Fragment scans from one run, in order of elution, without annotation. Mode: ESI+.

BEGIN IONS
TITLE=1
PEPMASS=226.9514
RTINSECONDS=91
113.068 11
117.057 10
118.065 22
128.048 22
129.070 11
130.065 37
140.049 21
144.079 9
155.060 100
156.066 25
157.079 13
158.965 23
167.059 14
168.068 10
169.075 12
183.093 18
184.085 16
212.118 28
END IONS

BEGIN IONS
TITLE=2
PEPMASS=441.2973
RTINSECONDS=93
129.104 6
158.963 18
171.006 5
189.020 4
197.069 14
210.051 7
226.950 21
249.062 63
250.065 9
252.061 40
270.183 5
315.156 10
319.128 24
320.131 4
372.103 7
439.168 10
439.279 4
441.298 100
END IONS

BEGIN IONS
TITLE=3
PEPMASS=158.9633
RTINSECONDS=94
103.053 21
115.055 29
116.051 7
117.056 47
118.062 10
128.049 11
129.057 16
130.064 100
131.065 16
132.083 22
141.058 6
142.065 17
143.072 8
144.070 9
145.074 6
146.099 9
156.078 6
157.075 8
END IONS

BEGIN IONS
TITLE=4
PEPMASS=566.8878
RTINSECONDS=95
158.965 36
176.063 5
198.227 9
210.051 5
226.952 100
249.061 58
250.062 6
273.117 6
362.925 9
393.296 12
END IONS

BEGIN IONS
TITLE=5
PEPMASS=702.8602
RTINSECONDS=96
158.964 9
203.052 4
226.954 20
249.061 100
250.065 11
252.060 6
362.928 7
385.035 11
475.139 5
END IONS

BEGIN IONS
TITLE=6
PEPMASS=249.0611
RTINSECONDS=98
95.026 8
103.052 17
104.053 16
105.069 100
106.071 16
106.093 7
107.057 7
107.073 7
117.987 7
118.994 16
120.079 26
122.095 11
123.091 10
138.052 10
156.075 7
160.088 8
201.100 7
249.061 51
END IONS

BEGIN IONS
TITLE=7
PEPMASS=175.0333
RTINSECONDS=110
102.045 13
104.048 34
105.045 26
111.985 20
115.053 29
117.057 32
117.067 36
118.065 88
119.060 14
128.048 80
130.063 100
131.068 15
132.044 73
138.114 16
146.060 39
147.063 14
155.059 32
157.075 42
END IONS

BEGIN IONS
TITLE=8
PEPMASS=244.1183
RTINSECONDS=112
97.966 6
103.053 13
105.069 100
106.072 10
115.054 4
120.079 13
122.094 6
128.983 10
130.050 5
137.069 5
156.977 34
158.975 5
END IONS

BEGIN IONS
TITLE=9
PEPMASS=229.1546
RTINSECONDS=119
116.070 31
118.064 7
130.065 6
144.044 8
155.060 28
156.066 5
156.079 6
157.076 8
169.076 10
183.092 16
184.088 8
212.118 100
213.122 14
END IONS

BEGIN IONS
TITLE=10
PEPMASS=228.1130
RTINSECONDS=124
97.967 5
116.049 16
116.070 100
117.072 6
134.095 4
144.044 80
145.047 9
155.060 9
210.075 4
212.118 19
END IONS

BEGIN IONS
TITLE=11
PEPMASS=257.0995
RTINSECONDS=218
103.053 20
106.064 32
118.065 20
120.080 29
121.076 23
129.101 45
130.065 44
132.101 18
149.071 100
156.081 29
157.075 20
173.095 24
183.092 78
214.134 64
227.130 19
242.131 23
255.126 18
257.099 42
END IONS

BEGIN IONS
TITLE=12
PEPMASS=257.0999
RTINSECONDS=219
106.064 43
120.079 24
128.063 37
129.069 18
129.100 29
130.064 34
134.048 21
145.076 23
149.069 55
156.081 26
173.095 48
183.092 75
186.103 35
193.095 26
214.135 65
215.136 18
242.130 61
257.099 100
END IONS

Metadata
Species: Photorhabdus or Xenorhabdus
Acquired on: impact
Preparation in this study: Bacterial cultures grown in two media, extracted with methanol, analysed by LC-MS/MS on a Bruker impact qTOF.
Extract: methanol
Material: bacterial culture extract
Method: Bruker impact qTOF LC-MS/MS
Study: PhotoXeno Thai screen
